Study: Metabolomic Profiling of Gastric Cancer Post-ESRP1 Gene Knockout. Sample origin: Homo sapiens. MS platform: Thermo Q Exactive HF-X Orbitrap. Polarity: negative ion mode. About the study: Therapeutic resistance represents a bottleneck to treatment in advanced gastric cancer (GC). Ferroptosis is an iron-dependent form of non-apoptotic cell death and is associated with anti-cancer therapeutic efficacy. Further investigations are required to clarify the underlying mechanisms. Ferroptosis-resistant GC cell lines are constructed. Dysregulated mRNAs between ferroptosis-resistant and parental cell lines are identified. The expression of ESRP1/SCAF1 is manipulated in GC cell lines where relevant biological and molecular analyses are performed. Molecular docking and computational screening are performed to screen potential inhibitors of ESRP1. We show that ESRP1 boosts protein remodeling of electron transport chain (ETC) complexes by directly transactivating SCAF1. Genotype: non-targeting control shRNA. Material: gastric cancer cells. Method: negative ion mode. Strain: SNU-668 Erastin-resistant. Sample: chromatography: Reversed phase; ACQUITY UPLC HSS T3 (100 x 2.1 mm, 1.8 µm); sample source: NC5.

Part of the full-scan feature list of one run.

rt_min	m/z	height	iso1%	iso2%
2.89	80.974	1.1e6	-	-
2.90	259.130	6.6e5	16	-
2.92	273.109	1.5e6	16	-
2.92	92.927	1.3e6	-	-
2.92	217.865	1.0e6	-	-
2.92	203.844	3.3e5	-	-
2.93	346.162	2.8e5	-	-
2.93	80.974	1.3e6	-	-
2.94	90.987	6.9e5	-	-
2.94	82.971	5.7e5	-	-
2.94	392.157	4.2e5	18	-
2.94	197.902	4.1e5	-	-
2.94	450.162	3.6e5	28	-
2.95	91.019	6.6e5	-	-
2.95	91.004	6.3e5	-	-
2.95	120.954	5.9e5	-	-
2.95	92.927	1.4e6	-	-
2.95	178.977	8.6e5	-	-
2.95	345.177	5.9e5	-	-
2.96	302.135	2.9e5	-	-
2.96	315.167	7.5e5	-	-
2.96	221.842	2.9e5	-	-
2.97	80.974	1.3e6	-	-
2.97	176.038	3.5e5	-	-
2.97	686.141	3.0e6	27	9
2.97	92.927	1.4e6	-	-
2.97	149.027	1.1e6	-	-
2.98	359.157	4.2e5	-	-
2.98	708.123	2.8e5	-	-
2.98	226.966	6.7e5	-	-
2.98	209.833	1.3e6	-	-
2.98	334.141	3.3e5	-	-
3.00	117.055	3.9e5	-	-
3.00	102.956	1.5e6	-	-
3.00	80.974	1.4e6	-	-
3.02	96.959	3.1e6	-	-
3.03	96.968	2.2e6	-	-
3.03	382.550	2.3e6	-	-
3.03	91.018	6.4e5	-	-
3.04	766.107	2.9e5	-	-
3.04	244.130	2.4e6	14	-
3.04	80.974	1.4e6	-	-
3.04	102.956	1.4e6	-	-
3.04	383.051	7.3e5	-	-
3.04	90.987	6.7e5	-	-
3.05	96.969	2.2e6	-	-
3.05	765.353	3.1e5	44	-
3.05	152.943	3.2e5	-	-
3.06	130.086	1.7e6	-	-
3.07	80.974	1.4e6	-	-
3.07	227.140	3.4e5	-	-
3.07	180.899	3.1e5	-	-
3.08	179.841	4.7e5	-	-
3.08	225.897	4.0e5	-	-
3.08	458.179	3.2e5	31	-
3.08	128.034	1.1e6	-	-
3.08	163.897	4.5e5	-	-
3.10	382.100	2.5e6	16	-
3.10	96.969	2.0e6	-	-
3.10	177.844	4.8e5	-	-
3.10	371.193	4.3e5	-	-
3.11	102.956	1.6e6	-	-
3.11	92.927	1.5e6	-	-
3.11	94.924	1.1e6	-	-
3.11	89.039	5.1e5	-	-
3.11	160.975	1.6e6	-	-
3.11	215.868	1.4e6	-	-
3.11	332.146	3.9e5	-	-
3.12	80.974	1.4e6	-	-
3.12	216.937	6.3e5	-	-
3.12	145.050	4.8e5	-	-
3.12	274.141	3.0e5	-	-
3.13	252.901	6.6e5	-	-
3.13	175.968	5.2e5	-	-
3.13	274.956	2.9e5	-	-
3.14	138.920	2.6e6	-	-
3.14	102.956	1.5e6	-	-
3.14	130.983	1.1e6	-	-
3.14	218.934	3.0e5	-	-
3.14	132.885	2.9e5	-	-
3.15	415.230	2.3e6	21	-
3.15	187.873	5.6e5	-	-
3.15	279.920	2.9e5	-	-
3.15	92.927	1.6e6	-	-
3.15	122.951	3.0e5	-	-
3.15	342.167	2.8e5	-	-
3.16	272.959	1.0e6	-	-
3.16	259.816	8.4e5	-	-
3.16	130.888	6.8e5	-	-
3.16	278.114	5.9e5	-	-
3.16	140.917	2.0e6	-	-
3.16	159.978	1.4e6	-	-
3.16	155.910	5.3e5	18	75
3.16	182.929	3.0e5	-	-
3.17	255.822	2.3e6	-	-
3.17	257.819	2.3e6	-	-
3.17	262.930	9.5e5	-	-
3.17	120.954	7.6e5	-	-
3.17	128.891	6.6e5	-	-
3.17	165.939	6.2e5	-	-
3.17	264.927	6.0e5	20	-
3.17	110.925	5.8e5	-	-
3.17	114.988	3.3e5	-	-
3.17	254.898	6.1e5	-	-
3.17	112.922	4.1e5	-	-
3.17	298.141	2.8e5	-	-
3.17	171.011	5.7e5	-	-
3.17	373.172	4.6e5	-	-
3.17	219.845	4.2e5	-	-
3.17	167.936	2.9e5	-	-
3.18	747.354	6.2e5	35	-
3.18	142.914	4.9e5	-	-
3.19	392.157	5.3e5	18	-
3.19	139.921	3.5e5	-	-
3.19	163.839	1.2e6	-	-
3.20	92.927	1.9e6	-	-
3.20	165.836	1.1e6	-	-
3.20	155.865	8.3e5	-	-
3.20	336.120	7.1e5	-	-
3.20	221.093	4.1e5	-	-
3.20	167.833	3.0e5	-	-
3.21	96.959	3.3e6	-	-
3.21	96.969	2.0e6	-	-
3.21	335.136	6.7e5	22	-
3.21	229.155	3.1e5	-	-
3.21	108.901	2.8e5	-	-
3.21	375.021	3.4e5	-	-
3.22	297.005	1.1e6	20	80
3.22	277.015	3.6e5	-	-
3.22	317.063	2.8e6	21	12
3.22	307.034	1.9e6	24	53
3.22	271.070	1.9e6	14	-
3.22	465.118	1.2e6	37	44
3.22	239.059	8.9e5	13	34
3.22	142.065	7.4e5	-	-
3.22	363.924	5.8e5	-	-
3.22	249.088	5.2e5	-	-
3.22	407.172	4.1e5	24	-
3.22	331.953	3.5e5	-	-
3.22	100.933	2.8e5	-	-
3.23	116.050	2.1e6	-	-
3.23	261.041	1.8e6	11	33
3.23	365.921	6.3e5	-	-
3.23	475.147	5.2e5	35	-
3.23	429.154	4.4e5	-	-
3.23	119.946	1.5e6	-	-
3.23	356.182	3.6e5	-	-
3.23	172.830	3.0e5	-	-
3.24	227.103	2.1e6	13	-
3.24	92.927	2.0e6	-	-
3.24	470.096	6.3e5	39	50
3.24	259.076	5.5e5	-	-
3.24	235.108	3.1e5	-	-
3.24	424.104	2.8e5	-	-
3.25	367.037	9.0e5	-	-
3.25	198.080	3.9e5	-	-
3.25	200.036	3.3e5	-	-
3.25	460.068	1.2e6	34	85
3.25	369.033	2.9e5	-	-
3.26	331.060	7.6e5	-	-
3.26	160.935	5.8e5	-	-
3.26	199.029	3.7e5	-	-
3.26	623.131	3.5e5	50	81
3.26	394.055	3.3e5	-	-
3.26	517.225	3.0e5	-	-
3.26	111.019	1.8e6	-	-
3.26	128.034	1.2e6	-	-
3.26	328.900	1.0e6	-	-
3.26	200.082	6.5e5	-	-
3.27	80.974	1.9e6	-	-
3.27	279.039	1.1e6	11	36
3.27	618.081	1.0e6	49	-
3.27	327.990	4.6e5	-	-
3.27	302.135	4.6e5	-	-
3.27	322.897	3.9e5	-	-
3.27	283.010	3.8e5	-	-
3.27	317.961	3.7e5	-	-
3.27	491.093	3.3e5	-	-
3.27	324.894	3.2e5	-	-
3.27	319.096	2.9e5	-	-
3.28	234.009	3.5e6	8	66
3.28	134.894	3.3e6	-	-
3.28	255.991	2.9e6	11	62
3.28	244.038	1.6e6	14	37
3.28	620.078	1.2e6	38	42
3.28	328.188	8.1e5	18	-
3.28	397.072	7.2e5	26	75
3.28	253.050	6.4e5	-	-
3.28	228.028	5.7e5	-	-
3.28	469.040	5.5e5	27	-
3.28	327.899	5.1e5	-	-
3.28	271.965	4.1e5	-	-
3.28	135.894	3.9e5	-	-
3.28	409.005	3.4e5	40	-
3.28	132.922	3.3e5	-	-
3.28	162.055	3.3e6	11	-
3.28	455.018	3.2e6	33	107
3.28	465.047	2.9e6	32	71
3.28	459.012	1.5e6	32	-
3.28	323.905	1.4e6	12	91
